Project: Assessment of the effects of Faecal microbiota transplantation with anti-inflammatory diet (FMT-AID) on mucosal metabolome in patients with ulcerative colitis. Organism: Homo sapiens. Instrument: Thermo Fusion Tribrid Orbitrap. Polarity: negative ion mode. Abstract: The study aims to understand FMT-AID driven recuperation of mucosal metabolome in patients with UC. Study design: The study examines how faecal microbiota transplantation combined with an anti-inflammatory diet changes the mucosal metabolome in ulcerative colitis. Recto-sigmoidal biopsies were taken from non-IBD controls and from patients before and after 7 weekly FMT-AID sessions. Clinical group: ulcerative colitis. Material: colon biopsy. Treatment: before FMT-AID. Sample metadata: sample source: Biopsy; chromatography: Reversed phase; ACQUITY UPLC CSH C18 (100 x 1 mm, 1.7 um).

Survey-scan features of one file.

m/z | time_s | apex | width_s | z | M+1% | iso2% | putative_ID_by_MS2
289.0679 | 155 | 2.8e6 | 16 | 1 | 11 | 2 |
243.0624 | 155 | 2.2e6 | 16 | 1 | 9 | 1 |
302.0454 | 155 | 4.7e5 | 20 | - | - | - |
311.0498 | 155 | 2.0e5 | 16 | 1 | 12 | - |
281.0361 | 155 | 1.5e5 | 18 | - | - | - |
105.0192 | 157 | 1.7e5 | 122 | - | - | - | C3H5O4-
91.0035 | 159 | 5.0e6 | 27 | - | - | - |
75.0086 | 163 | 7.6e5 | 76 | - | - | - |
112.9855 | 164 | 7.9e5 | 53 | - | - | - |
75.0086 | 168 | 7.3e5 | 12 | 1 | 2 | - |
91.0035 | 170 | 4.9e6 | 14 | - | - | - |
89.0243 | 173 | 1.5e6 | 12 | - | - | - |
282.0845 | 177 | 3.5e5 | 51 | 1 | 11 | - | Guanosine, C10H13N5O5 [M-H]-
103.0399 | 177 | 2.0e5 | 18 | 1 | 4 | - | C4H7O3-
91.0035 | 178 | 5.2e6 | 12 | - | - | - |
267.0737 | 178 | 2.9e6 | 48 | 1 | 11 | 1 |
96.9599 | 178 | 5.5e5 | 323 | - | - | - | HO4S-
335.0611 | 178 | 2.9e5 | 30 | 1 | 10 | - |
91.0035 | 182 | 5.0e6 | 7 | - | - | - |
89.0243 | 182 | 1.5e6 | 7 | - | - | - | C3H5O3-
112.9855 | 184 | 8.3e5 | 21 | - | - | - |
174.9560 | 184 | 7.2e5 | 73 | - | - | - |
611.1451 | 191 | 1.5e6 | 14 | 1 | 22 | 7 |
116.9284 | 191 | 1.1e6 | 12 | - | - | - |
633.1270 | 191 | 2.4e5 | 18 | 1 | 22 | 7 |
116.9284 | 198 | 1.2e6 | 18 | - | - | - |
338.9889 | 200 | 3.4e5 | 204 | - | - | - | C6H13O12P2-
112.9854 | 202 | 8.7e5 | 18 | - | - | - |
207.9312 | 203 | 3.1e5 | 238 | 1 | 4 | - |
285.9087 | 203 | 1.1e5 | 98 | - | - | - |
89.0242 | 205 | 1.6e6 | 25 | - | - | - |
235.9262 | 207 | 5.0e5 | 325 | - | - | - |
302.0519 | 207 | 2.2e5 | 46 | 1 | 12 | - |
342.0444 | 207 | 1.2e5 | 44 | - | - | - | C11H13NNaO10-
91.0035 | 209 | 5.3e6 | 20 | - | - | - |
112.9855 | 209 | 8.9e5 | 12 | - | - | - |
91.0035 | 212 | 5.0e6 | 7 | - | - | - |
320.0625 | 212 | 7.4e5 | 46 | - | - | - | C11H14NO10-
174.9560 | 216 | 8.1e5 | 28 | - | - | - |
91.0035 | 223 | 5.3e6 | 16 | - | - | - |
116.9284 | 223 | 1.2e6 | 39 | - | - | - |
323.0287 | 223 | 3.0e5 | 53 | 1 | 10 | - |
112.9854 | 225 | 9.3e5 | 34 | - | - | - |
89.0243 | 226 | 1.4e6 | 11 | - | - | - |
312.0951 | 228 | 8.8e5 | 9 | 1 | 12 | - | C11H14N5O6-
302.0663 | 228 | 1.7e5 | 9 | 1 | 12 | 32 |
329.0853 | 228 | 1.4e5 | 9 | 1 | 11 | - |
403.0485 | 233 | 1.2e5 | 20 | 1 | 15 | - |
267.0737 | 235 | 1.4e7 | 11 | 1 | 11 | 1 |
335.0611 | 235 | 9.2e5 | 14 | 1 | 11 | 1 |
535.1544 | 235 | 8.7e5 | 9 | 1 | 20 | 4 | C20H23N8O10-
330.0693 | 235 | 5.0e5 | 9 | 1 | 12 | - |
303.0503 | 235 | 3.6e5 | 12 | 1 | 10 | 31 |
268.0710 | 235 | 1.9e5 | 12 | 1 | 9 | 9 |
557.1364 | 235 | 1.8e5 | 9 | 1 | 21 | - | C20H22N8NaO10-
397.0315 | 235 | 1.7e5 | 14 | 1 | 13 | 12 |
411.9961 | 235 | 1.7e5 | 12 | 1 | 10 | - |
282.0845 | 237 | 1.9e6 | 11 | 1 | 11 | 1 |
550.1654 | 237 | 2.3e5 | 9 | 1 | 19 | - |
328.0900 | 237 | 1.7e5 | 12 | 1 | 12 | - | C11H14N5O7-
350.0719 | 237 | 1.7e5 | 16 | 1 | 13 | - |
131.0348 | 239 | 3.5e5 | 14 | 1 | 6 | - |
362.0509 | 242 | 2.2e5 | 43 | - | - | - |
160.0073 | 242 | 1.4e5 | 20 | 1 | 8 | 5 |
346.0559 | 242 | 1.3e5 | 28 | 1 | 11 | - | 3'-AMP, C10H14N5O7P [M-H]-
91.0035 | 244 | 5.3e6 | 7 | - | - | - |
91.0035 | 248 | 5.3e6 | 9 | - | - | - |
89.0243 | 251 | 1.5e6 | 12 | - | - | - |
160.9354 | 253 | 3.5e5 | 261 | - | - | - |
548.1038 | 253 | 2.6e5 | 14 | 1 | 19 | - |
392.1200 | 255 | 2.7e5 | 36 | 1 | 16 | - | C15H22NO11-
91.0035 | 257 | 5.5e6 | 21 | - | - | - |
117.0555 | 257 | 2.4e5 | 14 | 1 | 6 | - |
365.1356 | 257 | 2.0e5 | 9 | 1 | 19 | - |
277.0865 | 258 | 1.4e5 | 9 | 1 | 10 | - | C10H17N2O5S-
164.0716 | 262 | 3.2e5 | 13 | 1 | 9 | - |
283.0686 | 262 | 2.5e5 | 13 | 1 | 12 | - |
232.0592 | 264 | 2.4e5 | 14 | 1 | 10 | - | C9H11NO2 [M-H+HCOONa]-
294.0298 | 264 | 2.0e5 | 13 | 1 | 11 | - |
308.9943 | 264 | 1.5e5 | 14 | 1 | 9 | - |
474.0734 | 264 | 1.2e5 | 9 | 1 | 19 | - |
274.0934 | 266 | 1.3e5 | 9 | 1 | 12 | - |
587.1260 | 267 | 3.0e5 | 9 | 1 | 19 | - |
571.1310 | 267 | 2.3e5 | 7 | 1 | 17 | - |
190.0179 | 267 | 1.2e5 | 27 | - | - | - | C6H8NO4S-
89.0243 | 274 | 1.4e6 | 11 | - | - | - |
651.0976 | 276 | 1.9e5 | 46 | 1 | 20 | 5 |
91.0035 | 280 | 5.5e6 | 12 | - | - | - |
239.9031 | 282 | 1.2e5 | 201 | - | - | - |
145.9307 | 282 | 1.2e5 | 345 | - | - | - |
91.0035 | 285 | 5.6e6 | 5 | - | - | - |
572.1151 | 285 | 2.2e5 | 25 | 1 | 22 | 4 | C19H23N7O12P-
309.1093 | 285 | 1.1e5 | 9 | 1 | 14 | - | C14H17N2O6-
91.0035 | 290 | 5.5e6 | 7 | - | - | - |
116.9284 | 290 | 1.2e6 | 64 | - | - | - |
263.0093 | 290 | 1.7e5 | 217 | - | - | - |
91.0035 | 296 | 5.5e6 | 9 | - | - | - |
218.1034 | 296 | 5.8e5 | 9 | 1 | 10 | - |
91.0035 | 303 | 5.5e6 | 7 | - | - | - |
91.0035 | 306 | 5.6e6 | 16 | - | - | - |
415.2313 | 308 | 1.7e5 | 11 | 1 | 21 | - | C17H31N6O6-
117.0555 | 315 | 4.5e5 | 11 | 1 | 5 | - |
382.1006 | 317 | 2.0e5 | 11 | 1 | 14 | - | S-N6-succinyladenosine, C14H17N5O8 [M-H]-
145.0505 | 321 | 6.7e5 | 9 | 1 | 6 | - |
271.0702 | 324 | 4.1e5 | 9 | 1 | 13 | - | C12H12N2NaO4-
203.0826 | 324 | 4.1e5 | 9 | 1 | 11 | - | C11H11N2O2-
129.0556 | 324 | 2.2e5 | 382 | 1 | 7 | - |
91.0035 | 326 | 5.6e6 | 20 | 1 | 0 | - |
89.0243 | 328 | 1.3e6 | 9 | - | - | - |
186.0560 | 328 | 3.1e5 | 9 | 1 | 11 | - | C11H8NO2-
245.1297 | 328 | 2.3e5 | 9 | 1 | 13 | - |
291.1352 | 328 | 1.4e5 | 9 | 1 | 16 | - | C15H19N2O4-
181.0506 | 333 | 1.6e5 | 9 | - | - | - |
91.0035 | 335 | 5.5e6 | 7 | - | - | - |
91.0035 | 338 | 5.5e6 | 5 | - | - | - |
392.1200 | 338 | 2.4e5 | 71 | - | - | - | C15H22NO11-
258.0419 | 338 | 1.2e5 | 9 | - | - | - | C8H13NNaO5S-
91.0035 | 340 | 5.5e6 | 11 | - | - | - |
174.9560 | 340 | 1.1e6 | 101 | - | - | - |
91.0035 | 342 | 5.4e6 | 7 | - | - | - |
190.0510 | 347 | 1.9e5 | 12 | 1 | 12 | - | C10H8NO3-
91.0035 | 349 | 5.6e6 | 12 | - | - | - |
112.9855 | 351 | 1.2e6 | 23 | - | - | - |
416.2153 | 354 | 1.3e5 | 9 | - | - | - | C17H30N5O7-
515.2837 | 356 | 1.4e5 | 9 | 1 | 21 | - | C22H39N6O8-
137.0243 | 358 | 3.3e5 | 9 | 1 | 8 | - | C7H5O3-
91.0035 | 360 | 5.5e6 | 16 | - | - | - |
259.1301 | 360 | 3.3e5 | 7 | 1 | 11 | - | gamma-Glutamylleucine, C11H20N2O5 [M-H]-
138.0559 | 360 | 1.5e5 | 9 | - | - | - |
116.9284 | 365 | 1.2e6 | 25 | - | - | - |
91.0035 | 372 | 5.7e6 | 12 | - | - | - |
174.9560 | 372 | 1.2e6 | 35 | - | - | - |
146.9658 | 372 | 2.1e5 | 195 | - | - | - |
293.1145 | 379 | 1.5e5 | 7 | 1 | 14 | - |
89.0243 | 381 | 1.3e6 | 25 | - | - | - | C3H5O3-
116.9284 | 381 | 1.1e6 | 11 | - | - | - |
91.0035 | 383 | 5.8e6 | 14 | - | - | - |
112.9855 | 383 | 1.3e6 | 35 | - | - | - |
89.0243 | 386 | 1.3e6 | 7 | - | - | - |
112.9855 | 386 | 1.3e6 | 11 | - | - | - |
310.9312 | 386 | 1.2e5 | 229 | - | - | - |
174.9560 | 388 | 1.2e6 | 16 | 1 | 3 | - |
242.9436 | 388 | 2.7e5 | 256 | - | - | - |
221.9469 | 388 | 2.3e5 | 226 | 1 | 5 | - |
91.0035 | 390 | 5.5e6 | 7 | - | - | - |
91.0035 | 393 | 5.6e6 | 9 | - | - | - |
89.0243 | 399 | 1.3e6 | 11 | - | - | - |
112.9855 | 399 | 1.2e6 | 9 | - | - | - |
650.7914 | 401 | 3.7e5 | 9 | 2 | 70 | - |
174.9560 | 404 | 1.1e6 | 11 | - | - | - |
194.0459 | 404 | 4.1e5 | 41 | 1 | 11 | - | C9H9NO4 [M-H]-
159.0662 | 406 | 4.5e5 | 11 | 1 | 7 | - |
434.1306 | 409 | 1.2e5 | 53 | 1 | 23 | - | C17H24NO12-
91.0035 | 413 | 5.7e6 | 16 | - | - | - |
116.9284 | 413 | 1.1e6 | 32 | - | - | - |
174.9560 | 422 | 1.1e6 | 41 | - | - | - |
91.0035 | 424 | 5.7e6 | 18 | - | - | - |
112.9855 | 427 | 1.3e6 | 9 | - | - | - |
116.9284 | 427 | 1.1e6 | 9 | - | - | - |
165.0192 | 429 | 4.3e5 | 44 | 1 | 9 | - |
158.0822 | 431 | 1.4e5 | 12 | 1 | 9 | - |
131.0712 | 434 | 5.0e5 | 11 | 1 | 8 | - |
373.2094 | 434 | 1.3e5 | 11 | 1 | 18 | - | C16H29N4O6-
91.0035 | 438 | 5.6e6 | 7 | - | - | - |
460.2415 | 438 | 4.3e5 | 9 | 1 | 18 | 3 | C19H34N5O8-
130.9441 | 448 | 5.9e5 | 12 | - | - | - |
91.0035 | 450 | 5.6e6 | 20 | - | - | - |
186.1135 | 450 | 2.2e5 | 9 | 1 | 11 | - |
181.9917 | 452 | 1.5e5 | 78 | 1 | 9 | - |
112.9855 | 454 | 1.2e6 | 16 | - | - | - |
329.1244 | 454 | 4.2e5 | 9 | 1 | 18 | - | C15H21O8-
174.9560 | 456 | 1.1e6 | 48 | - | - | - |
165.0556 | 456 | 1.2e5 | 21 | 1 | 10 | - |
91.0035 | 457 | 5.6e6 | 14 | - | - | - |
183.0662 | 464 | 4.7e5 | 9 | 1 | 10 | - | C9H11O4-
179.0349 | 464 | 2.0e5 | 9 | 1 | 9 | - |
173.0819 | 468 | 1.6e6 | 9 | 1 | 8 | - | Suberic acid, C8H14O4 [M-H]-
195.0639 | 468 | 1.5e5 | 9 | - | - | - |
91.0035 | 470 | 5.3e6 | 7 | - | - | - |
449.2043 | 470 | 4.3e5 | 9 | 1 | 22 | - | C21H29N4O7-
202.1085 | 470 | 3.8e5 | 9 | 1 | 10 | - | C9H16NO4-
724.3259 | 470 | 1.2e5 | 7 | 2 | 85 | - |
112.9855 | 473 | 1.2e6 | 9 | - | - | - |
89.0243 | 473 | 1.0e6 | 12 | - | - | - |
132.9233 | 473 | 1.7e5 | 197 | - | - | - |
116.9283 | 477 | 1.1e6 | 7 | - | - | - |
89.0242 | 479 | 1.0e6 | 25 | - | - | - |
171.0662 | 480 | 9.6e5 | 12 | 1 | 9 | - | C8H11O4-
236.0929 | 480 | 1.6e5 | 11 | 1 | 14 | - |
91.0035 | 482 | 5.5e6 | 21 | - | - | - |
89.0243 | 482 | 1.0e6 | 7 | - | - | - |
227.0926 | 484 | 1.8e5 | 11 | 1 | 12 | - | C11H15O5-
180.9732 | 484 | 1.4e5 | 258 | - | - | - |
116.9284 | 486 | 1.1e6 | 28 | - | - | - |
343.1400 | 489 | 4.3e6 | 9 | 1 | 17 | 2 | C16H23O8-
100.9334 | 489 | 7.3e5 | 185 | - | - | - |
333.1113 | 489 | 4.0e5 | 9 | 1 | 16 | 32 |
171.0121 | 489 | 2.0e5 | 53 | - | - | - | C7H7O3S-
91.0035 | 491 | 5.2e6 | 9 | - | - | - |
112.9855 | 491 | 1.2e6 | 11 | - | - | - |
130.9440 | 491 | 8.1e5 | 51 | 1 | 1 | - |
369.2185 | 491 | 4.6e5 | 7 | 1 | 23 | - |
297.1345 | 491 | 4.6e5 | 11 | 1 | 17 | - |
173.0819 | 491 | 3.1e5 | 9 | 1 | 8 | - |
261.1345 | 491 | 1.1e5 | 9 | - | - | - | C12H21O6-
89.0243 | 496 | 8.9e5 | 19 | - | - | - |
193.0812 | 496 | 3.0e5 | 11 | 1 | 19 | - |
491.1928 | 496 | 2.6e5 | 5 | 1 | 28 | - | C25H31O10-
193.0507 | 498 | 9.1e7 | 5 | 1 | 11 | 1 |
409.0909 | 498 | 2.3e6 | 9 | 1 | 20 | 2 |
121.0294 | 498 | 9.4e5 | 9 | 1 | 6 | - |
149.0608 | 498 | 7.6e5 | 9 | 1 | 11 | - |
121.0658 | 498 | 5.4e5 | 9 | 1 | 9 | - | C8H9O-
262.0417 | 498 | 4.8e5 | 12 | 1 | 7 | - |
202.0788 | 498 | 4.5e5 | 9 | 1 | 19 | - |
323.0088 | 498 | 4.4e5 | 16 | 1 | 12 | - |
471.0614 | 498 | 3.6e5 | 9 | 1 | 22 | - |
292.9762 | 498 | 2.9e5 | 9 | 1 | 6 | - |
477.0784 | 498 | 2.9e5 | 9 | 1 | 28 | - |
179.0350 | 498 | 2.0e5 | 9 | 1 | 13 | - |
165.0194 | 498 | 1.7e5 | 7 | - | - | - |
625.1312 | 498 | 1.4e5 | 7 | 1 | 33 | - |
251.0095 | 498 | 1.3e5 | 14 | 1 | 13 | 44 |
470.0316 | 498 | 1.1e5 | 7 | 1 | 27 | - |
91.0036 | 500 | 6.0e6 | 7 | - | - | - |
116.9284 | 500 | 1.0e6 | 7 | - | - | - |
89.0243 | 500 | 1.0e6 | 12 | - | - | - |
193.0453 | 500 | 5.7e5 | 7 | - | - | - |
193.0466 | 500 | 5.3e5 | 5 | - | - | - |
193.0795 | 500 | 4.9e5 | 9 | 1 | 12 | - |
193.0204 | 500 | 3.2e5 | 7 | 1 | 10 | - |
278.0285 | 500 | 3.2e5 | 16 | 1 | 9 | - |
289.0389 | 500 | 2.5e5 | 11 | 1 | 14 | 5 | C11H13O7S-
193.0440 | 500 | 1.9e5 | 9 | - | - | - |
193.0422 | 500 | 1.1e5 | 7 | - | - | - |
91.0036 | 502 | 5.6e6 | 9 | - | - | - |
187.0977 | 504 | 2.7e6 | 9 | 1 | 7 | - | Azelaic acid, C9H16O4 [M-H]-
329.0258 | 504 | 2.5e5 | 16 | 1 | 16 | - |
209.0796 | 504 | 1.9e5 | 7 | - | - | - |
193.0567 | 504 | 1.8e5 | 16 | 1 | 19 | - |
91.0035 | 505 | 5.3e6 | 7 | - | - | - |
359.1251 | 507 | 5.3e5 | 7 | 1 | 21 | - | C18H19N2O6-
145.0869 | 507 | 3.1e5 | 9 | 1 | 9 | - |
130.9441 | 509 | 8.3e5 | 11 | - | - | - |
232.0594 | 511 | 1.8e5 | 114 | - | - | - |
116.9284 | 512 | 1.0e6 | 9 | - | - | - |
180.9731 | 514 | 1.5e5 | 64 | - | - | - |
214.1449 | 516 | 1.7e5 | 7 | 1 | 12 | - |
171.0121 | 518 | 2.3e5 | 48 | 1 | 8 | - |
112.9855 | 521 | 1.4e6 | 27 | - | - | - |
174.9560 | 521 | 1.1e6 | 71 | - | - | - |
100.9335 | 521 | 9.2e5 | 25 | - | - | - |
116.9283 | 523 | 1.1e6 | 55 | - | - | - |
258.1712 | 523 | 1.2e5 | 7 | - | - | - |
159.1026 | 523 | 1.1e5 | 9 | - | - | - |
115.9205 | 525 | 1.0e6 | 20 | - | - | - |
454.2214 | 525 | 1.8e5 | 7 | - | - | - | C19H37NO9P-
201.1132 | 528 | 8.5e5 | 9 | 1 | 11 | - | Sebacic acid, C10H18O4 [M-H]-
91.0035 | 532 | 5.2e6 | 7 | - | - | - |
100.9334 | 532 | 9.9e5 | 16 | - | - | - |
242.9436 | 532 | 2.9e5 | 66 | - | - | - |
112.9855 | 534 | 1.5e6 | 21 | 1 | 2 | - |
130.9441 | 534 | 1.1e6 | 12 | - | - | - |
310.9311 | 534 | 1.6e5 | 53 | - | - | - |
239.1290 | 535 | 1.3e5 | 9 | - | - | - |
228.1606 | 537 | 3.0e5 | 7 | - | - | - |
385.1870 | 537 | 2.3e5 | 7 | 1 | 21 | - | C19H29O8-
339.1815 | 537 | 1.5e5 | 7 | 1 | 16 | - |
329.1906 | 537 | 1.1e5 | 7 | 1 | 15 | - |
230.9970 | 539 | 3.3e5 | 60 | 1 | 10 | 5 | C8H7O6S-
159.1026 | 539 | 1.8e5 | 9 | - | - | - |
91.0035 | 541 | 5.1e6 | 7 | - | - | - |
248.9606 | 543 | 1.8e5 | 64 | 1 | 6 | - |
272.1869 | 543 | 1.3e5 | 7 | - | - | - |
91.0035 | 544 | 5.1e6 | 23 | - | - | - |
385.2233 | 546 | 3.2e5 | 7 | - | - | - |
251.0926 | 546 | 2.0e5 | 7 | - | - | - | C13H15O5-
179.0713 | 546 | 1.6e5 | 7 | - | - | - |
325.1659 | 548 | 2.3e5 | 9 | 1 | 16 | - |
130.9441 | 550 | 1.2e6 | 9 | - | - | - |
100.9334 | 550 | 1.0e6 | 14 | - | - | - |
221.0820 | 550 | 2.5e5 | 11 | 1 | 12 | - |
215.1289 | 550 | 2.2e5 | 7 | 1 | 11 | - |
431.1713 | 550 | 1.3e5 | 5 | - | - | - |
91.0035 | 551 | 4.8e6 | 7 | - | - | - |
429.2132 | 551 | 1.3e5 | 7 | - | - | - | C21H33O9-
349.2022 | 551 | 1.3e5 | 12 | - | - | - |
411.2390 | 553 | 1.2e5 | 11 | 1 | 23 | - |
242.1763 | 555 | 4.7e6 | 7 | 1 | 14 | - | C13H24NO3-
313.1195 | 555 | 9.2e5 | 9 | 1 | 17 | 2 | C17H17N2O4-
310.1638 | 555 | 3.2e5 | 7 | - | - | - |
112.9854 | 557 | 1.3e6 | 12 | - | - | - |
193.0870 | 557 | 9.6e5 | 9 | 1 | 11 | - |
369.2284 | 557 | 5.8e5 | 9 | 1 | 21 | - | TXB2, C20H34O6 [M-H]-
399.2025 | 557 | 3.7e5 | 12 | 1 | 22 | - | C20H31O8-
251.1290 | 557 | 3.4e5 | 9 | 1 | 16 | - | C14H19O4-
367.2127 | 557 | 2.2e5 | 7 | - | - | - |
249.1133 | 557 | 2.0e5 | 9 | 1 | 14 | - |
380.2211 | 557 | 1.5e5 | 7 | - | - | - |
115.9205 | 559 | 1.1e6 | 12 | - | - | - |
390.2499 | 559 | 9.0e5 | 7 | 1 | 20 | - |
253.1446 | 559 | 6.9e5 | 9 | 1 | 15 | - |
251.0926 | 559 | 2.5e5 | 9 | 1 | 11 | - |
207.1027 | 559 | 2.0e5 | 9 | - | - | - |
383.2440 | 559 | 1.8e5 | 11 | 1 | 23 | - | C21H35O6-
279.1603 | 559 | 1.7e5 | 9 | 1 | 17 | - | C16H23O4-
100.9334 | 560 | 1.1e6 | 23 | - | - | - |
351.2179 | 562 | 5.2e6 | 7 | 1 | 22 | - | C20H31O5-
660.1679 | 562 | 6.4e5 | 7 | 1 | 40 | 8 |
419.2053 | 562 | 4.3e5 | 7 | - | - | - |
333.2073 | 562 | 3.4e5 | 7 | 1 | 22 | - |
269.1396 | 562 | 2.8e5 | 9 | 1 | 15 | - | C14H21O5-
473.2393 | 562 | 2.6e5 | 7 | - | - | - | C23H37O10-
173.1183 | 562 | 2.0e5 | 7 | - | - | - | C9H17O3-
387.1945 | 562 | 1.9e5 | 7 | - | - | - |
329.2335 | 562 | 1.7e5 | 11 | 1 | 18 | - |
315.1967 | 562 | 1.3e5 | 7 | - | - | - |
646.1888 | 562 | 1.1e5 | 6 | 1 | 38 | - |
309.1709 | 564 | 1.6e6 | 7 | 1 | 18 | - | C17H25O5-
115.9206 | 564 | 1.1e6 | 9 | - | - | - |
353.2334 | 564 | 5.4e5 | 9 | 1 | 22 | - | C20H33O5-
429.2130 | 564 | 2.4e5 | 7 | - | - | - | C21H33O9-
513.2455 | 564 | 2.2e5 | 5 | - | - | - |
229.1446 | 566 | 1.4e5 | 7 | - | - | - |
367.2128 | 568 | 8.9e5 | 7 | 1 | 21 | - | C20H31O6-
420.2505 | 569 | 3.0e7 | 11 | 1 | 25 | 3 | C22H34N3O5-
374.2451 | 569 | 4.4e6 | 11 | 1 | 22 | 2 | C21H32N3O3-
297.1197 | 571 | 2.2e5 | 7 | - | - | - |
420.2674 | 571 | 1.5e5 | 9 | 1 | 14 | - |
410.2219 | 573 | 6.3e5 | 14 | 1 | 22 | 30 |
459.2024 | 573 | 3.4e5 | 7 | - | - | - |
309.1710 | 575 | 3.1e6 | 7 | 1 | 18 | - | C17H25O5-
239.1290 | 575 | 9.1e5 | 9 | 1 | 15 | - | C13H19O4-
437.2405 | 575 | 3.5e5 | 16 | 1 | 22 | 3 |
377.1583 | 575 | 1.7e5 | 7 | - | - | - | C18H26NaO7-
668.4286 | 575 | 1.7e5 | 7 | 1 | 40 | - |
236.1055 | 575 | 1.5e5 | 7 | - | - | - |
117.0191 | 575 | 1.5e5 | 9 | - | - | - |
684.4235 | 575 | 1.3e5 | 7 | 1 | 36 | 38 |
492.1808 | 575 | 1.1e5 | 14 | 1 | 23 | - |
293.1761 | 576 | 5.9e6 | 9 | 1 | 18 | 1 | C17H25O4-
506.1963 | 576 | 5.5e5 | 12 | 1 | 29 | 4 |
361.1634 | 576 | 3.0e5 | 9 | 1 | 17 | - |
333.2073 | 578 | 7.2e5 | 7 | 1 | 20 | - |
320.2232 | 578 | 1.9e5 | 7 | - | - | - | C19H30NO3-
130.9440 | 580 | 1.6e6 | 36 | - | - | - |
243.1603 | 580 | 6.8e5 | 7 | - | - | - |
215.1289 | 580 | 3.9e5 | 7 | 1 | 11 | - |
307.1553 | 580 | 3.7e5 | 7 | 1 | 17 | - | C17H23O5-
393.2286 | 582 | 1.2e6 | 9 | 1 | 24 | - | C22H33O6-
431.2206 | 582 | 9.9e5 | 9 | 1 | 24 | 30 |
187.1339 | 582 | 5.1e5 | 7 | 1 | 10 | - | C10H19O3-
345.2284 | 582 | 3.5e5 | 7 | 1 | 19 | - | C18H33O6-
399.2024 | 582 | 2.6e5 | 7 | 1 | 23 | 22 | C20H31O8-
379.2491 | 582 | 1.7e5 | 9 | - | - | - |
467.2650 | 582 | 1.3e5 | 5 | - | - | - |
395.2440 | 584 | 1.0e7 | 9 | 1 | 25 | 3 | C22H35O6-
441.2493 | 584 | 8.1e5 | 7 | 1 | 25 | - | C23H37O8-
459.2025 | 584 | 5.7e5 | 7 | 1 | 27 | 4 |
458.2396 | 584 | 3.4e5 | 7 | - | - | - |
263.1654 | 584 | 1.7e5 | 9 | 1 | 16 | - |
295.1552 | 584 | 1.6e5 | 7 | - | - | - |
270.2076 | 584 | 1.6e5 | 5 | - | - | - |
449.1737 | 584 | 1.3e5 | 12 | 1 | 28 | - |
231.1603 | 584 | 1.2e5 | 9 | - | - | - |
194.0822 | 585 | 2.7e5 | 7 | 1 | 12 | - |
435.2501 | 587 | 1.5e7 | 9 | 1 | 26 | 4 | C23H35N2O6-
351.2178 | 587 | 6.1e5 | 7 | 1 | 20 | - | C20H31O5-
471.2267 | 587 | 5.8e5 | 7 | 1 | 23 | 28 | C23H36ClN2O6-
291.1603 | 587 | 3.5e5 | 9 | 1 | 16 | - | C17H23O4-
503.2376 | 587 | 2.5e5 | 9 | 1 | 27 | - | C24H36N2NaO8-
507.2717 | 587 | 1.8e5 | 9 | 1 | 24 | - |
249.1497 | 589 | 1.1e6 | 7 | 1 | 17 | - | C15H21O3-
431.1843 | 589 | 4.6e5 | 7 | - | - | - |
433.2346 | 591 | 9.7e5 | 9 | 1 | 23 | - |
390.2400 | 593 | 3.6e6 | 7 | 1 | 23 | 3 | C21H32N3O4-
267.1140 | 593 | 9.3e5 | 9 | 1 | 18 | - | C16H15N2O2-
522.1914 | 593 | 1.8e5 | 7 | 1 | 30 | - |
426.2168 | 593 | 1.3e5 | 7 | - | - | - |
568.3620 | 594 | 7.9e5 | 14 | 1 | 26 | 5 |
293.1758 | 594 | 5.8e5 | 9 | 1 | 19 | - | C17H25O4-
387.2866 | 594 | 1.4e5 | 7 | - | - | - |
327.2331 | 596 | 7.9e5 | 18 | 1 | 24 | 3 |
335.2229 | 596 | 2.9e5 | 9 | 1 | 19 | - | C20H31O4-
266.1035 | 598 | 1.8e6 | 9 | 1 | 14 | - |
379.2491 | 598 | 3.8e5 | 7 | - | - | - |
475.1976 | 598 | 1.5e5 | 7 | - | - | - |
91.0035 | 600 | 4.1e6 | 34 | - | - | - |
239.1290 | 600 | 1.5e5 | 25 | 1 | 14 | - | C13H19O4-
548.2971 | 600 | 1.4e5 | 20 | 1 | 30 | - |
480.3097 | 601 | 3.8e6 | 18 | 1 | 25 | 4 |
303.2331 | 601 | 3.2e6 | 20 | 1 | 22 | 2 |
277.1810 | 601 | 1.5e5 | 9 | - | - | - |
115.9205 | 603 | 1.1e6 | 46 | - | - | - |
233.1548 | 605 | 1.4e6 | 7 | 1 | 16 | - |
279.1967 | 605 | 1.2e6 | 9 | 1 | 17 | - | FA 17:3;O, C17H28O3 [M-H]-
275.1655 | 605 | 1.7e5 | 7 | 1 | 17 | - |
453.3334 | 605 | 1.6e5 | 7 | 1 | 27 | - |
391.2702 | 609 | 1.5e5 | 9 | 1 | 21 | - |
277.1447 | 609 | 1.3e5 | 14 | 1 | 17 | - | C16H21O4-
